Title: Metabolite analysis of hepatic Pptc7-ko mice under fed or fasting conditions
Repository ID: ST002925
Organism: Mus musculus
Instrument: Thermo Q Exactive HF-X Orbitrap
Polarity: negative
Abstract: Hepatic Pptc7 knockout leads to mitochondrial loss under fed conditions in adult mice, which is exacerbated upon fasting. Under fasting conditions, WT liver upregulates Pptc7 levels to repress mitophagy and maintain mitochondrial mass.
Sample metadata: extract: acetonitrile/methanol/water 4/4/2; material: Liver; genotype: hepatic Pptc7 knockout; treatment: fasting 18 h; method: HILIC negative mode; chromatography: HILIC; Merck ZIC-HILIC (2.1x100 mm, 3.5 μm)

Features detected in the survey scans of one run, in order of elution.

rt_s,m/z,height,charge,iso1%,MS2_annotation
405,742.5388,2.3e7,1,44,
405,254.0151,4.7e7,1,7,
405,178.0171,1.1e7,-,-,C5H8NO4S-
405,712.4923,6.8e6,1,43,PE 34:3; C39H72NO8P [M-H]-
406,714.5082,4.4e7,1,42,PE 34:2; C39H74NO8P [M-H]-
412,514.2841,9.3e7,1,30,
413,155.0008,6.4e7,1,2,
413,146.9650,5.6e7,-,-,
413,154.9465,1.2e7,-,-,
415,172.9571,5.1e7,-,-,
415,267.0732,2.6e7,1,10,
415,232.9785,7.6e6,-,-,
420,883.5342,1.5e7,1,52,PI 38:5; C47H81O13P [M-H]-
421,885.5503,2.0e8,1,52,
421,868.6064,8.6e6,1,49,C48H87NO10P-
421,866.5873,8.4e6,1,35,
423,864.5761,2.8e7,1,53,
423,196.0278,6.4e6,-,-,C5H10NO5S-
423,840.5762,3.2e7,1,51,
423,857.5186,2.2e7,1,50,
424,142.9976,2.0e7,1,6,C5H3O5-
425,844.6064,1.3e7,1,48,C46H87NO10P-
425,842.5896,1.2e7,1,48,
425,814.5606,9.0e6,1,47,
425,859.5314,7.9e6,1,49,PI 36:3; C45H81O13P [M-H]-
426,816.5768,8.0e7,1,49,C42H80NO8P [M+CH3COO]-
426,742.5394,1.2e7,1,46,
426,799.5609,6.3e6,1,45,
428,236.0043,1.5e7,1,7,C6H6NO9-
429,267.0733,4.8e7,1,10,
429,172.9571,3.4e7,-,-,
429,833.5188,8.1e6,1,47,PI 34:2; C43H79O13P [M-H]-
429,154.9464,7.6e6,-,-,
430,232.9243,1.2e7,-,-,
431,254.0151,2.8e7,1,7,
434,146.9650,7.0e7,-,-,
434,143.9904,8.5e6,-,-,
439,235.9732,1.5e7,1,5,
439,156.9899,7.8e6,-,-,
440,892.6065,6.2e6,1,53,
441,868.6064,1.1e7,1,49,C48H87NO10P-
441,864.5765,4.0e7,1,53,
441,152.0013,2.4e7,1,3,C3H6NO4S-
442,840.5762,3.4e7,1,50,
444,124.9904,7.8e7,1,2,
444,844.6063,9.6e6,1,51,
444,842.5889,9.2e6,1,49,
445,814.5605,7.7e6,1,48,
445,151.0602,1.1e7,1,5,
446,816.5768,6.1e7,1,48,C42H80NO8P [M+CH3COO]-
446,144.0656,1.6e7,1,6,C6H10NO3-
446,742.5393,7.9e6,1,45,
451,141.0160,1.5e8,1,4,
451,217.0025,2.2e7,1,7,
451,201.0248,1.0e7,-,-,
451,146.9650,8.2e7,-,-,
451,254.0150,2.3e7,1,7,
451,253.0310,6.6e6,-,-,
453,236.0043,1.8e7,-,-,C6H6NO9-
459,188.0169,1.2e7,-,-,
459,103.0390,4.8e8,1,5,
459,185.0424,3.1e7,1,6,
459,229.0689,2.2e7,1,8,C8H14NaO6-
465,281.2483,1.5e7,1,20,
466,88.9691,1.2e7,-,-,
466,279.2326,8.2e6,1,18,
466,89.0786,8.1e6,-,-,
466,89.0077,7.4e6,-,-,
468,89.0234,1.5e9,1,4,
468,221.0117,1.1e8,1,5,
468,201.0373,5.0e7,1,7,
468,171.0266,3.0e7,1,6,
468,174.0011,1.5e7,1,4,
468,187.0412,1.5e7,1,7,
473,157.0357,2.9e7,1,5,
474,554.3461,3.1e7,1,26,
474,480.3092,9.9e6,1,25,
476,201.0248,9.6e6,1,12,
477,190.8585,1.2e7,-,-,
477,192.8556,8.0e6,-,-,
477,163.8394,2.5e7,-,-,
477,165.8365,2.3e7,-,-,
477,255.8218,1.6e7,-,-,
477,257.8189,1.5e7,-,-,
477,167.8334,6.8e6,1,10,
478,209.9484,2.1e8,1,12,
478,195.8102,1.1e7,-,-,
478,182.9293,8.4e7,1,13,
478,226.9959,7.0e7,1,6,
478,208.9852,2.1e7,-,-,C6H6ClO6-
478,197.8073,1.4e7,1,3,
479,134.8937,2.6e7,-,-,
479,160.8411,2.2e7,1,3,
479,155.9102,1.8e7,-,-,
479,157.9073,1.4e7,-,-,
479,136.8907,8.0e6,-,-,
482,92.9269,1.8e7,-,-,
483,128.0343,3.3e7,1,6,
483,156.9113,7.5e6,-,-,
483,132.8668,1.4e7,-,-,
483,134.8643,1.4e7,-,-,
483,94.9240,1.2e7,-,-,
484,208.9340,3.3e7,-,-,
484,210.9310,1.4e7,-,-,
485,134.8937,3.7e7,-,-,
485,209.9484,3.0e7,1,11,
485,165.8365,2.2e7,-,-,
485,182.9293,2.2e7,1,12,
485,136.8907,1.2e7,-,-,
485,130.9563,8.4e6,-,-,
485,116.9714,8.0e6,-,-,
485,167.8333,6.8e6,1,5,
485,226.9959,1.0e8,1,6,
485,142.9976,4.2e7,1,6,C5H3O5-
485,218.1028,3.3e7,1,10,pantothenic acid; C9H17NO5 [M-H]-
485,197.8073,1.7e7,-,-,
485,82.9531,1.4e7,-,-,
485,195.8102,1.2e7,-,-,
485,173.0083,9.2e6,1,7,C6H5O6-
485,99.0077,8.9e6,1,5,
485,112.9868,7.7e6,1,4,
485,199.8043,7.5e6,1,3,
485,210.9822,7.0e6,-,-,
485,111.0077,6.9e6,1,4,
485,129.0183,6.8e6,1,6,
486,582.3775,1.6e7,1,30,
486,508.3405,6.4e6,1,25,
488,578.3461,1.6e7,1,27,
488,554.3463,8.3e7,1,29,
488,480.3093,3.0e7,1,24,
489,201.1125,6.2e6,1,11,C10H17O4-
490,254.0151,2.6e7,1,7,
490,236.0044,1.4e7,-,-,C6H6NO9-
491,164.0708,4.7e7,1,9,C9H11NO2 [M-H]-
491,189.0397,1.1e7,1,8,C7H9O6-
502,130.0864,2.2e8,1,7,
503,212.0898,1.2e7,1,8,
512,203.0820,1.8e7,1,12,Tryptophan; C11H12N2O2 [M-H]-
515,212.0899,6.3e6,1,8,
518,146.9650,9.7e7,-,-,
532,148.0427,1.1e7,1,6,
533,181.0710,1.1e7,1,7,C6H14O6 [M-H]-
540,142.0193,7.9e6,-,-,
540,139.9836,7.6e6,-,-,C2H6NO2S2-
541,141.0160,1.7e8,-,-,
541,201.0248,2.1e7,-,-,
541,156.9899,7.3e6,-,-,
554,116.0706,9.2e7,1,5,
555,242.0513,3.6e7,1,7,
555,215.0322,3.0e7,1,7,
558,128.0343,1.0e7,1,5,
558,113.0234,8.9e6,1,5,
559,217.0025,5.0e7,-,-,
559,179.0553,1.4e7,1,7,
559,239.0768,7.6e6,1,10,C8H15O8-
564,180.0658,2.0e7,1,9,Tyrosine; C9H11NO3 [M-H]-
567,119.0339,3.2e7,1,5,
568,187.0717,2.3e7,1,9,Aceglutamide; C7H12N2O4 [M-H]-
574,167.0202,5.6e7,1,5,Uric acid; C5H4N4O3 [M-H]-
575,216.0985,9.0e6,1,8,
586,254.0151,3.8e7,1,7,
586,226.9959,6.8e6,1,7,
587,181.0280,1.6e7,1,5,
587,135.0289,5.1e7,1,4,Threonic acid; C4H8O5 [M-H]-
587,114.0550,2.9e7,1,6,
587,236.0044,1.6e7,1,7,
588,514.6726,2.0e7,2,47,
588,525.6645,6.3e6,2,49,
589,513.6648,1.0e7,2,42,
589,501.6649,6.9e6,2,48,
590,175.0240,5.5e8,1,7,
590,102.0550,3.6e7,1,4,
590,87.0077,2.0e7,1,4,
590,115.0026,1.2e7,-,-,
590,238.0200,1.1e7,1,6,
590,500.6572,7.5e6,2,43,
593,166.0284,8.8e6,1,3,
596,280.0283,9.2e6,1,7,
597,357.0889,1.6e7,1,12,
598,195.0503,2.4e8,1,7,
598,235.9532,1.3e7,-,-,
598,116.9275,6.8e6,-,-,
600,94.9795,6.8e6,-,-,
601,172.9571,3.0e7,-,-,
601,232.9242,1.2e7,-,-,
601,313.9307,1.0e7,-,-,
605,124.0948,2.3e7,-,-,
605,206.0098,6.2e6,-,-,
606,123.9813,1.3e7,-,-,
607,124.0064,2.5e9,1,2,
607,249.0217,2.3e8,1,4,
607,79.9563,9.4e7,-,-,
607,125.0057,1.8e7,-,-,
608,499.0511,3.0e7,1,13,
608,271.0038,2.4e7,-,-,
608,624.0658,9.8e6,1,17,
608,125.0033,8.4e6,-,-,
608,749.0805,6.5e6,1,20,
610,348.0868,3.7e7,1,12,
611,572.0799,2.2e7,1,19,
612,134.8936,7.7e6,-,-,
612,116.9275,7.6e6,-,-,
612,286.0600,1.7e8,1,9,
612,166.0171,4.5e7,1,4,C4H8NO4S-
613,383.1141,1.9e7,1,16,S-adenosylhomocysteine; C14H20N6O5S [M-H]-
614,217.0025,6.4e6,1,7,
616,146.9650,2.3e7,-,-,
617,130.0500,2.2e7,1,6,
617,348.0869,6.1e6,1,13,
619,161.0447,7.8e7,1,7,Meglutol; C6H10O5 [M-H]-
619,195.0504,6.5e7,1,6,C6H12O7 [M-H]-
619,224.0230,4.1e7,1,6,
619,664.1178,3.9e7,1,24,
619,194.9052,1.6e7,-,-,
619,159.0290,1.2e7,1,8,
619,175.0240,7.4e6,-,-,
619,134.8937,6.8e6,-,-,
620,417.5711,6.5e6,2,28,
620,118.0500,2.6e7,1,5,
623,146.9650,3.5e7,-,-,
623,235.9532,1.9e7,-,-,
623,102.0550,8.8e6,1,4,
623,88.0394,1.2e8,1,4,
625,313.9309,1.6e7,-,-,
625,232.9243,1.3e7,-,-,
626,286.0601,3.4e7,1,9,C8H16NO8S-
627,324.0933,7.3e6,1,10,N-Glycolylneuraminic acid; C11H19NO10 [M-H]-
628,130.0612,3.5e7,1,4,C4H8N3O2-
629,246.0980,1.2e7,1,10,C10H16NO6-
630,202.0714,2.4e8,1,9,C8H12NO5-
630,135.0289,8.4e7,1,4,C4H7O5-
630,207.0139,1.5e7,1,6,C6H7O8-
631,301.9971,9.6e6,1,15,
632,287.9815,2.1e7,1,12,
632,82.9531,1.7e7,-,-,
632,84.9501,6.8e6,-,-,
633,144.0656,4.0e7,1,6,
633,102.0550,1.3e7,1,4,
633,146.0449,6.6e6,1,7,
633,188.0557,1.0e9,1,8,N-acetyl-dl-glutamic acid; C7H11NO5 [M-H]-
633,128.0343,4.6e7,1,6,C5H6NO3-
633,170.0451,1.6e7,1,8,
634,403.5553,1.5e7,2,27,
635,161.0446,1.3e8,1,7,C6H9O5-
635,125.0169,5.0e7,1,6,
635,98.0059,9.8e6,-,-,
636,228.0807,8.7e6,1,11,
636,117.0183,3.8e8,1,5,
636,174.0400,2.7e7,1,8,
636,179.0553,2.7e7,1,7,
636,73.0284,2.4e7,1,3,
636,193.0346,1.9e7,1,6,C6H9O7-
636,239.0769,1.8e7,1,8,
636,99.0077,8.8e6,1,4,
637,108.0114,5.0e7,1,3,
637,288.1200,1.4e8,1,13,
637,558.0643,3.4e7,1,16,C15H22N5O14P2-
638,147.0290,1.4e8,1,6,C5H7O5-
638,135.0289,1.7e8,1,4,C4H7O5-
638,129.0183,1.8e7,1,5,
638,194.9052,1.6e7,-,-,
638,207.0140,9.2e6,1,7,
638,152.9854,7.1e6,-,-,
639,684.0514,9.3e6,1,20,
639,173.0083,8.2e6,1,7,
640,606.0746,2.5e8,1,20,
640,302.5334,7.7e7,2,20,
640,145.0499,1.5e7,1,7,
640,628.0562,6.9e6,1,20,
642,156.0293,2.6e7,1,7,
642,174.0400,1.6e7,1,8,C6H8NO5-
642,306.0764,1.1e9,1,11,
642,272.0888,4.0e7,1,9,C10H14N3O6-
642,328.0581,1.2e7,1,13,
642,613.1601,7.6e6,1,26,
642,288.0659,6.7e6,1,12,C10H14N3O5S-
643,145.0609,3.9e8,1,5,C5H9N2O3-
643,382.5502,4.6e7,2,27,
643,127.0503,2.0e7,1,6,C5H7N2O2-
643,766.1081,9.6e6,1,24,C21H35N7O16P3S-
644,131.0340,6.4e7,1,5,C5H7O4-
644,218.0665,1.5e7,-,-,C8H12NO6-
644,87.0441,7.1e6,1,6,
645,161.0446,5.3e7,1,6,C6H9O5-
645,124.0064,6.2e6,-,-,
646,133.0133,6.7e8,1,5,
646,115.0027,4.7e7,1,4,
646,71.0127,6.2e6,1,5,
649,351.0567,5.5e7,1,13,
650,194.9052,1.3e7,-,-,
650,131.0453,9.6e6,1,5,
650,282.0200,1.4e7,2,18,
650,587.0296,7.1e6,1,18,
651,565.0479,2.1e8,1,17,Uridine diphosphate glucose; C15H24N2O17P2 [M-H]-
651,74.0237,1.4e8,1,2,
651,234.0615,1.3e7,1,9,C8H12NO7-
652,146.0449,3.9e8,1,6,C5H9NO4 [M-H]-
652,102.0550,3.5e7,1,5,
652,128.0343,3.1e7,1,6,C5H6NO3-
653,104.0343,1.9e7,1,3,
653,268.0495,8.1e6,1,9,
653,177.0397,1.6e7,1,7,C6H9O6-
654,132.0293,8.8e7,1,4,
654,82.9531,1.2e7,-,-,
654,195.0503,7.1e6,-,-,
655,540.0539,7.1e7,1,17,
655,662.1020,3.5e7,1,24,
655,135.0289,6.8e6,1,5,C4H7O5-
658,346.0555,1.7e9,1,11,
658,693.1191,8.1e7,1,24,C20H27N10O14P2-
658,345.6368,1.1e7,1,11,
658,428.0584,8.9e6,1,14,
658,346.4681,8.7e6,1,9,
658,332.0305,5.3e7,2,21,
658,665.0686,8.2e6,1,21,
659,333.0590,1.6e7,1,9,
659,424.0330,8.0e7,1,15,
659,351.0975,4.6e7,1,13,
659,406.0223,1.3e7,1,14,
659,698.1612,9.9e6,1,28,
660,502.0104,1.0e7,1,19,
661,331.1257,6.6e6,1,12,
661,297.0647,1.4e7,-,-,C10H17O8S-
661,310.9018,1.1e7,-,-,
661,292.8913,9.3e6,-,-,
661,154.0613,6.6e6,1,7,
662,232.9242,4.3e7,-,-,
662,194.9051,4.0e7,-,-,
662,270.9251,1.3e7,-,-,
662,195.9051,6.7e6,1,6,
662,292.9456,6.4e6,-,-,
663,174.9366,8.3e7,-,-,
663,629.1348,1.3e7,1,23,
663,404.0505,8.9e6,1,11,
664,96.9591,4.3e8,1,0,
664,252.9144,3.4e7,-,-,
664,253.0384,1.3e7,1,9,C8H13O7S-
666,174.0875,1.6e7,1,7,
666,131.0816,1.3e7,1,5,C5H11N2O2-
666,182.0427,1.2e7,1,7,
666,160.0606,8.6e8,1,7,
666,142.0500,3.7e7,1,7,
666,116.0707,3.4e7,1,6,
666,289.0676,1.6e7,1,10,
666,88.0393,1.2e7,1,3,
666,271.0570,7.8e6,1,7,
668,112.9362,8.2e7,-,-,
668,114.9320,7.5e6,-,-,
669,323.0283,5.9e8,1,10,
669,647.0645,3.3e7,1,20,
669,401.0056,2.0e8,1,13,
669,382.9951,2.5e7,1,12,
669,478.9829,2.3e7,1,20,
669,422.9536,1.3e7,1,18,
669,707.0312,9.6e6,1,24,
671,110.9842,3.3e7,1,1,
671,266.9397,3.1e7,-,-,
672,188.9619,8.2e7,1,1,
672,560.1402,7.5e6,1,20,
672,579.0272,9.4e7,1,17,Uridine 5'-diphosphoglucuronic acid; C15H22N2O18P2 [M-H]-
672,289.0098,4.7e7,1,5,
672,402.9943,1.5e7,1,10,
672,300.0006,1.1e7,1,5,
672,386.0332,9.5e6,1,12,
672,375.9922,8.1e6,2,25,
672,289.5114,7.7e6,2,28,
673,310.9018,1.0e7,-,-,
673,292.8913,8.6e6,-,-,
673,426.0221,1.2e8,1,11,
673,194.9051,3.4e7,-,-,
673,503.9994,3.0e7,1,15,
673,225.0069,1.2e7,1,6,
674,82.9531,2.0e7,-,-,
674,88.9869,1.2e7,1,2,
674,115.0026,7.7e6,-,-,
674,84.9501,7.2e6,-,-,
674,195.0503,6.5e6,1,8,
675,425.0169,1.2e7,-,-,
676,347.0395,6.0e7,1,12,
676,220.1185,1.8e7,1,9,
676,146.0813,8.4e6,1,6,
676,325.5192,8.0e6,-,-,
676,248.9834,2.0e8,-,-,
676,212.9620,6.0e7,1,2,
676,270.9314,2.2e7,-,-,
676,348.9085,8.5e6,1,18,
676,249.9830,7.7e6,-,-,
676,250.9801,7.0e6,1,3,
677,171.0056,5.8e8,1,3,
677,343.0197,1.0e8,1,7,
677,402.9865,6.4e7,1,10,
677,78.9579,5.1e7,-,-,
677,366.9652,2.2e7,1,8,
677,384.9761,1.4e7,1,11,
677,426.9319,1.3e7,1,14,
677,444.9427,1.3e7,1,13,
677,230.9727,1.2e7,-,-,
679,326.9608,4.4e7,-,-,
679,146.0449,2.5e7,1,5,
679,371.5379,1.7e7,2,23,
